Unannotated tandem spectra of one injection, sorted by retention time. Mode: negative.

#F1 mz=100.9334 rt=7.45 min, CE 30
**<5%** 99.9255, 100.9606
**>50%** 100.9334

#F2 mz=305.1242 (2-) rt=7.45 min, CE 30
**<5%** 96.9600, 513.2866, 215.8643, 160.8428, 118.9434, 514.2872, 111.0200, 79.9574, 111.1952
**>50%** 305.1238

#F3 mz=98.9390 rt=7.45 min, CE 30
**<5%** 55.0189
**>50%** 98.9390

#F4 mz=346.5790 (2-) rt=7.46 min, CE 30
**5-20%** 306.6017, 199.8508
**20-50%** 116.9283, 180.8900, 100.9335, 513.2704, 295.6081, 528.2623
**>50%** 346.5786, 512.2678

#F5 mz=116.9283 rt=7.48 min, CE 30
**<5%** 99.9256
**>50%** 116.9283

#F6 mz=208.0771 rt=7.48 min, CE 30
**5-20%** 101.9407, 117.9356, 145.9304, 79.9572
**20-50%** 208.0771, 163.8465, 96.9599, 162.8388
**>50%** 127.8700, 125.8730

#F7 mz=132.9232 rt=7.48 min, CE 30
**<5%** 116.9205, 101.9338
**20-50%** 132.9231, 100.9334
**>50%** 115.9205

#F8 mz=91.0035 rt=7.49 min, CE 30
**>50%** 44.9981

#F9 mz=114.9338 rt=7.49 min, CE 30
**<5%** 97.9312, 99.9257
**>50%** 114.9338

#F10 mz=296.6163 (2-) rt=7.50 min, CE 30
**<5%** 496.2733, 96.9599, 497.2750
**>50%** 296.6161

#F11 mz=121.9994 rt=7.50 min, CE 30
**>50%** 41.9985, 121.9995

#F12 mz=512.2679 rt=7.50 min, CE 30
**<5%** 56.9197, 173.9259, 190.9277, 146.9388, 232.8165, 129.9358, 284.2682, 152.9957
**>50%** 512.2676

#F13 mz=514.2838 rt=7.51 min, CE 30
**<5%** 513.2748, 514.4832, 514.0804, 514.4431
**>50%** 514.2822

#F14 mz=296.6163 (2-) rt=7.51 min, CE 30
**5-20%** 496.2719, 498.2742
**20-50%** 96.9599, 497.2760
**>50%** 298.1168, 296.6163

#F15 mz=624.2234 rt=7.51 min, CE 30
**5-20%** 311.9570, 520.1886, 503.1862, 544.2123, 141.9598
**20-50%** 152.9955, 491.1855, 178.8839, 196.8946
**>50%** 578.2173

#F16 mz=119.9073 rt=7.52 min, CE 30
**<5%** 59.0139
**>50%** 119.9073

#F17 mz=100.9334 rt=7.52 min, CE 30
**<5%** 73.0292
**>50%** 100.9333

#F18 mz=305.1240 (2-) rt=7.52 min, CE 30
**<5%** 215.8647, 96.9599, 122.9754, 486.2519, 513.2855, 118.9437, 171.8755, 145.9305, 233.8755
**>50%** 305.1238

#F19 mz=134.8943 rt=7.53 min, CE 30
**<5%** 91.9120, 90.9246, 117.9186
**>50%** 134.8944

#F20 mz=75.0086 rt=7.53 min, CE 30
**<5%** 72.9930
**>50%** 75.0086

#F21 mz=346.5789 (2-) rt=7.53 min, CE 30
**5-20%** 96.9598
**20-50%** 116.9282, 180.8898, 100.9334, 323.5765, 513.2714, 528.2628, 295.6087
**>50%** 512.2675, 346.5783

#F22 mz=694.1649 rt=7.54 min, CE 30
**<5%** 550.1915, 96.9599, 647.1523, 578.1883, 615.2137, 512.2692
**5-20%** 614.2080, 649.1610, 568.2007
**>50%** 648.1578

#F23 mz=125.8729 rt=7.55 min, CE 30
**<5%** 41.9985, 115.8883
**>50%** 125.8730

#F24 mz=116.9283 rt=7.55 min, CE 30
**<5%** 99.9257, 73.0295
**>50%** 116.9282

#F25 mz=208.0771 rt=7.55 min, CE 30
**5-20%** 79.9573
**20-50%** 125.8730, 117.9356, 163.8467, 162.8387
**>50%** 127.8700, 101.9408, 208.0771, 145.9305, 96.9599

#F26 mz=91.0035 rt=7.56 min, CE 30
**>50%** 44.9981

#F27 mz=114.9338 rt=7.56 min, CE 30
**<5%** 97.9312
**>50%** 114.9338

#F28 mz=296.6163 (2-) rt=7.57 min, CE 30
**<5%** 496.2710, 98.9561, 135.9018, 208.8391, 497.2735
**5-20%** 207.8318, 96.9600, 498.2755
**20-50%** 298.6165
**>50%** 298.1172

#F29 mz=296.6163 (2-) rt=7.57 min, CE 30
**<5%** 298.6176, 135.9016
**5-20%** 496.2720, 498.2713, 207.8317
**20-50%** 96.9599, 497.2764
**>50%** 298.1171, 296.6166

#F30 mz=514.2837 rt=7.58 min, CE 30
**<5%** 57.1437
**>50%** 514.2829

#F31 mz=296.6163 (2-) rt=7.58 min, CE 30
**5-20%** 207.8320, 496.2736, 498.2755, 135.9017
**20-50%** 96.9599, 497.2758
**>50%** 298.1173, 296.6164

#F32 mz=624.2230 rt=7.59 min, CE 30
**5-20%** 311.9568, 152.9957, 196.8940, 242.9360, 178.8841, 544.2156, 520.1892, 435.1591
**20-50%** 491.1857
**>50%** 578.2170

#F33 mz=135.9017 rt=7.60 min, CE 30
**<5%** 122.8934, 90.9051
**5-20%** 135.9029
**20-50%** 92.9199
**>50%** 91.9120

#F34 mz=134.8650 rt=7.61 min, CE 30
**<5%** 90.9244
**5-20%** 91.9120
**>50%** 134.8651

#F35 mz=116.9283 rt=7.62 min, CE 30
**<5%** 99.9256, 73.0295
**>50%** 116.9282

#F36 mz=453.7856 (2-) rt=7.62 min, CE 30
**5-20%** 145.9308, 219.8761, 307.8564, 319.8009, 381.1031
**20-50%** 235.8709, 408.2857
**>50%** 217.8602, 407.2786, 263.8654

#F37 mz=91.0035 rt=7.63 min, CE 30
**>50%** 44.9981

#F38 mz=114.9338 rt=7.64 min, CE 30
**<5%** 97.9305, 71.0502, 59.0136, 64.0175
**>50%** 114.9338

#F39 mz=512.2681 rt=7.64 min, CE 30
**<5%** 146.9372, 56.9197, 129.9368, 336.8576, 253.8362, 78.9131, 59.9701
**5-20%** 190.9284, 173.9258
**>50%** 512.2678

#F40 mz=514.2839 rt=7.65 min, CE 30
**<5%** 514.4824, 514.4428, 514.0800, 513.2709
**>50%** 514.2821

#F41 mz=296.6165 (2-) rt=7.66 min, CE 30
**<5%** 96.9599, 496.2740, 497.2792
**>50%** 296.6161

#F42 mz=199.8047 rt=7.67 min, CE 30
**5-20%** 170.9409, 98.9565, 61.9882
**20-50%** 162.8390, 109.9040, 164.8358, 142.9464, 93.9091
**>50%** 199.8046, 137.8986

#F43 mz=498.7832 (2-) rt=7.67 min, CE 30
**<5%** 597.8621
**5-20%** 352.8525, 162.9333, 236.8803, 685.0400
**20-50%** 218.8681, 280.8671
**>50%** 146.9383, 190.9284, 262.8581

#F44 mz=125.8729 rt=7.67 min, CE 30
**<5%** 41.9984, 114.8851
**>50%** 125.8730

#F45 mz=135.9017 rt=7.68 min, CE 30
**<5%** 122.8935, 80.9172
**5-20%** 92.9198, 135.9024
**>50%** 91.9120

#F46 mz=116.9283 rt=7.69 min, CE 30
**<5%** 73.0294, 99.9256
**>50%** 116.9282

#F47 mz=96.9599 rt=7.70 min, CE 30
**5-20%** 78.9590
**>50%** 96.9600

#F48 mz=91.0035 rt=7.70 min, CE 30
**>50%** 44.9981

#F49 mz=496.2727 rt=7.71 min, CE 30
**<5%** 409.2335, 218.8682, 190.9285, 162.9333, 188.9327, 144.9431, 216.8732
**5-20%** 152.9955, 146.9384
**>50%** 496.2726

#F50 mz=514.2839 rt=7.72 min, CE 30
**<5%** 514.4832, 514.4424, 514.0799, 513.2744
**>50%** 514.2822

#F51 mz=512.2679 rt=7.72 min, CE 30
**<5%** 56.9198, 190.9288, 173.9260, 146.9390
**>50%** 512.2678

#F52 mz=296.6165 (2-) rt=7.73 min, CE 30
**<5%** 96.9598, 496.2732, 205.8367, 497.2781, 249.9336, 135.9023, 178.9199, 79.9572
**>50%** 296.6163

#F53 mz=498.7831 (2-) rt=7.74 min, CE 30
**<5%** 174.8792
**5-20%** 280.8687, 352.8529, 162.9334, 236.8788, 118.9436
**20-50%** 262.8580, 218.8682
**>50%** 146.9383, 190.9282

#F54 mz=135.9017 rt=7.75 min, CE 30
**<5%** 44.9982, 87.9250, 108.0556
**5-20%** 135.9023, 92.9197
**>50%** 91.9121

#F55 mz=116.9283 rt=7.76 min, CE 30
**<5%** 73.0294, 99.9256
**>50%** 116.9282

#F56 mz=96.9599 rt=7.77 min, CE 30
**<5%** 78.9591
**>50%** 96.9600

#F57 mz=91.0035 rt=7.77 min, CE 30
**>50%** 44.9981

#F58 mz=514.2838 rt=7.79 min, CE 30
**<5%** 514.4834, 514.0803, 514.4429, 513.2732
**>50%** 514.2820

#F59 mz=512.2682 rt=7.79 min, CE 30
**<5%** 56.9197, 173.9253, 190.9276, 146.9381
**>50%** 512.2675

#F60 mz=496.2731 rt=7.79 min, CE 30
**<5%** 190.9283, 144.9430, 216.8732, 262.8582, 152.9960, 218.8684, 342.6783, 54.9509
**5-20%** 146.9379
**>50%** 496.2726

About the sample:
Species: Mus musculus
MS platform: Thermo Orbitrap Exploris 120
Sample: extract: 80% methanol-water; dose: 0 mg/kg; time: 8 weeks; treatment: saline control (gavage); material: ileal contents; strain: C57BL/6J
Study: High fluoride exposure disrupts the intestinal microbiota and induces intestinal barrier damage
